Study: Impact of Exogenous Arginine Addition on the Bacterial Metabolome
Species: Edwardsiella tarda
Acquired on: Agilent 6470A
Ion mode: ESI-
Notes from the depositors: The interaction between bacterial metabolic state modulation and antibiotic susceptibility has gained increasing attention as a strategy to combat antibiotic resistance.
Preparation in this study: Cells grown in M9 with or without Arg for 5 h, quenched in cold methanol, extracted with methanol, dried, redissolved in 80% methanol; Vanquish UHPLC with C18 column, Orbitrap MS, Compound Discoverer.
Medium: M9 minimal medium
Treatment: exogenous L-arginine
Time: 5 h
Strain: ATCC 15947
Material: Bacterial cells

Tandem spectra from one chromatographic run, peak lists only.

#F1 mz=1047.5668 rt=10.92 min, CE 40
      m/e       int
   78.958        65
   96.969         7
  112.984         5
  152.995       100
  157.943         2
  196.037         3
  214.049         3
  226.017         2
  231.056         2
  265.094         2
  267.233        84
  268.236         3
  339.219         2
  560.304         7
  580.780         2
  694.841         2
  942.074         3
 1047.567        52

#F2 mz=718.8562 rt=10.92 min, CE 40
      m/e       int
   59.941         5
  146.960        42
  174.955       100
  175.133         7
  232.916         5
  242.943        24
  278.715         5
  310.931        20
  370.415         5
  378.918        28
  614.519         6

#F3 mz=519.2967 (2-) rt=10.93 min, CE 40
      m/e       int
   78.958        14
   96.968         3
  110.974        20
  134.046         4
  152.994        29
  166.566         2
  178.947         4
  178.963         8
  203.206         3
  219.717        16
  253.216         4
  254.221         3
  267.233       100
  267.265         5
  268.236         8
  274.536         3
  281.250         5
  283.253         3
  314.938         3
  314.988         3
  406.937         3
  451.269         7
  519.297        20
  771.363        14

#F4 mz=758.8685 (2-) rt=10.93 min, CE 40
      m/e       int
  112.984       100
  119.341         5
  130.943         6
  151.650         5
  152.995        32
  180.973        18
  183.429         5
  218.972        12
  218.998        35
  248.960        38
  264.885         5
  265.790         5
  267.233        15
  268.237        16
  280.016         6
  316.947        22
  334.302         5
  384.937        15
  452.923        15
  520.913        17
  588.902        13
  604.345         6
  656.896         7
  724.878         7
  830.823         5
 1060.502         6

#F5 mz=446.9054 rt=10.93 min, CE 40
      m/e       int
  118.965         5
  121.876         3
  146.960        45
  174.955       100
  218.034        13
  218.061        19
  242.943        42
  310.930         8
  345.231         3
  352.310         3
  418.148         3
  418.272         3

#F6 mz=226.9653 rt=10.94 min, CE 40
      m/e       int
   67.010         5
   86.992         9
   92.994         9
  102.987        15
  114.987        14
  130.982        88
  131.983         5
  142.991        11
  158.977       100
  162.999         5
  168.825         5
  178.992        10
  219.239        41

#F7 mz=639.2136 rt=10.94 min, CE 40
      m/e       int
   94.923        16
  102.955        15
  110.150        11
  256.135        13
  267.233       100
  298.887        18
  400.805        13
  435.254        41
  503.238        24

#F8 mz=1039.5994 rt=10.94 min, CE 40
      m/e       int
   78.958        96
   96.968         7
  100.933         6
  112.984        26
  115.920         7
  130.942         6
  147.969         6
  152.995       100
  218.219        62
  219.843         7
  248.962         6
  267.233        76
  293.999         6
 1007.573        53
 1008.579         8

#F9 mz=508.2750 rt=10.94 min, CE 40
      m/e       int
   78.958        57
   91.041        31
  152.995        77
  227.202        59
  267.232       100
  311.851        49
  372.365        37

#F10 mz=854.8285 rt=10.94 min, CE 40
      m/e       int
   77.946        11
   94.108         9
  112.984        17
  138.013        11
  146.960        41
  174.955       100
  224.862        16
  235.816        11
  242.944        20
  245.738        13
  310.930        21
  348.283        12
  378.919        31
  446.905        13
  533.297        11
  636.186        11

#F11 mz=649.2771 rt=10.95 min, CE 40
      m/e       int
   78.958       100
  104.953        64
  112.985        29
  130.943        11
  145.886         9
  145.997         9
  152.995        70
  171.005        42
  221.206        16
  221.231        23
  240.929        24
  295.716        10
  308.914        23
  370.155        10
  421.237        13
  649.280        36

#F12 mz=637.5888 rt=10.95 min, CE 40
      m/e       int
   54.007        51
   64.047        51
   78.958       100
  102.955        59
  152.995        95
  237.210        48
  311.661        55
  501.899        51

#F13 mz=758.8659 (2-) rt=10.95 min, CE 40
      m/e       int
  112.984       100
  130.943         5
  152.995        27
  172.958         5
  180.972        19
  205.952         5
  224.871         7
  248.960        51
  250.414         5
  267.232        17
  268.236        16
  316.947        28
  384.935        15
  452.923         8
  520.911        13
  588.900        11
  781.086         7
  801.179         5
  891.662         6
  952.242         5
 1051.714         6

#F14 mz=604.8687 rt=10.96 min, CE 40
      m/e       int
   61.987        13
   74.873        10
   78.958        30
   80.016        13
  112.985       100
  152.995        55
  165.793        12
  218.262        65
  248.960        43
  267.233        29
  268.237        33
  280.901        10
  521.895        13

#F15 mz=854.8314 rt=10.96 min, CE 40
      m/e       int
  112.985        15
  146.961        29
  174.955       100
  242.943        17
  269.950        11
  310.931        15
  378.918        30
  514.898        14
  653.987        10
  695.585        17

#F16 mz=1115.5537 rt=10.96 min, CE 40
      m/e       int
   78.958        49
   81.942         4
   96.968         6
  112.984        11
  130.943         5
  152.995       100
  157.090         4
  267.233        70
  426.407         5
  560.301         7
  743.273         8
  779.336         7
  897.810         5
 1047.575        41
 1048.576         5

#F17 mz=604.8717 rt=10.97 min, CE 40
      m/e       int
   78.958        35
  112.984       100
  115.920        16
  128.949        19
  152.995        58
  180.972        19
  248.961        49
  267.233        36
  268.235        14
  316.949        16
  428.686        13
  548.778        13
  555.318        15

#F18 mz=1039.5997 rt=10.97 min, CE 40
      m/e       int
   78.958       100
   96.968         8
  112.985        16
  152.995        94
  217.763        14
  217.790        51
  248.960         8
  267.233        57
  303.680         5
  358.859         5
  969.322         5
 1007.581        52

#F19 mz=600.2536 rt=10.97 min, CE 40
      m/e       int
   53.937        17
   78.958        27
  146.961        16
  152.995        28
  267.233       100
  279.233        22
  293.210        18
  464.278        59

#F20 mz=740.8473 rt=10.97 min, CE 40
      m/e       int
   66.063        15
   88.996        14
  112.984       100
  224.850        30
  224.872        20
  248.960        26
  316.949        23
  330.257        15
  463.137        16

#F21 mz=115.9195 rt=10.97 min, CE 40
      m/e       int
   99.925        28
  100.925         1
  115.920       100

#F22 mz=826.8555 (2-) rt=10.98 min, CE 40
      m/e       int
  121.202        12
  156.557        12
  160.895        12
  180.219        12
  180.972        43
  248.960       100
  303.469        13
  316.948        43
  384.935        24
  452.920        14
  520.912        19
  588.898        32
  656.882        16
  694.568        19
  724.875        21
  792.859        17
 1077.151        16
 1354.079        16

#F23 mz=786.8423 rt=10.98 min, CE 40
      m/e       int
   83.897         7
  108.857         7
  112.984         9
  123.983         7
  146.960        34
  155.003         9
  174.955       100
  242.943        22
  310.932        25
  378.917        35
  446.903        12

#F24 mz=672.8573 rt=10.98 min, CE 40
      m/e       int
  112.984       100
  220.187        97
  248.961        29
  253.216        15
  254.221        17
  267.233        44
  268.237        20
  271.120        15
  316.949        42
  448.394        20
  613.698        17

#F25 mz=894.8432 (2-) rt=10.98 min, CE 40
      m/e       int
  152.995        33
  160.281         8
  180.972        45
  217.807       100
  217.833        20
  248.960        97
  256.280         9
  267.232        12
  276.952         9
  303.434         9
  316.947        55
  354.543         8
  384.936        33
  437.037         9
  451.418        10
  452.926        17
  490.962         8
  520.911        23
  536.243        10
  588.905        22
  656.891        13
  724.875        20
  792.873        18
  860.852        14
 1286.784        10

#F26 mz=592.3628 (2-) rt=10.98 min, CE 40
      m/e       int
   96.969         5
  112.985         9
  118.840         6
  132.846         5
  152.995        51
  153.320         5
  217.781        19
  217.829        12
  224.853         8
  267.232        11
  279.232       100
  280.237        14
  335.224         5
  360.868         5
  405.957         6
  415.225         6
  461.256         6
  592.360        10
  786.960         6
  909.575         6

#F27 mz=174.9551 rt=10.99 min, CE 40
      m/e       int
  100.925         2
  102.970         1
  116.919         1
  116.927         5
  117.927         2
  118.965        34
  132.981         1
  146.931         1
  146.960       100
  147.963         1
  160.976         7
  174.955        16

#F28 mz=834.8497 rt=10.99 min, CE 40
      m/e       int
   86.985        20
   91.904        15
  112.984       100
  154.189        16
  154.973        17
  222.961        37
  290.950        35
  426.923        44
  620.470        21
  694.796        24
  794.234        18

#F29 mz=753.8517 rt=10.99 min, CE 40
      m/e       int
  112.985        45
  131.945        18
  169.108        16
  207.207        16
  253.217        32
  254.290        16
  266.196        15
  267.233       100
  428.295        19
  587.083        16
  614.382        14
  685.485        35
  694.808        25

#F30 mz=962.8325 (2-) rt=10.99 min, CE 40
      m/e       int
  133.984         9
  152.996        17
  180.972        43
  202.160         9
  224.859        18
  224.882        13
  248.960       100
  316.948        79
  384.936        33
  423.462        11
  452.923        22
  471.465        10
  520.911        18
  588.895        18
  656.889        14
  724.880        11
  755.534        10
  792.864        23
  860.845        11
  928.846        23
  996.823        17
 1259.943        12
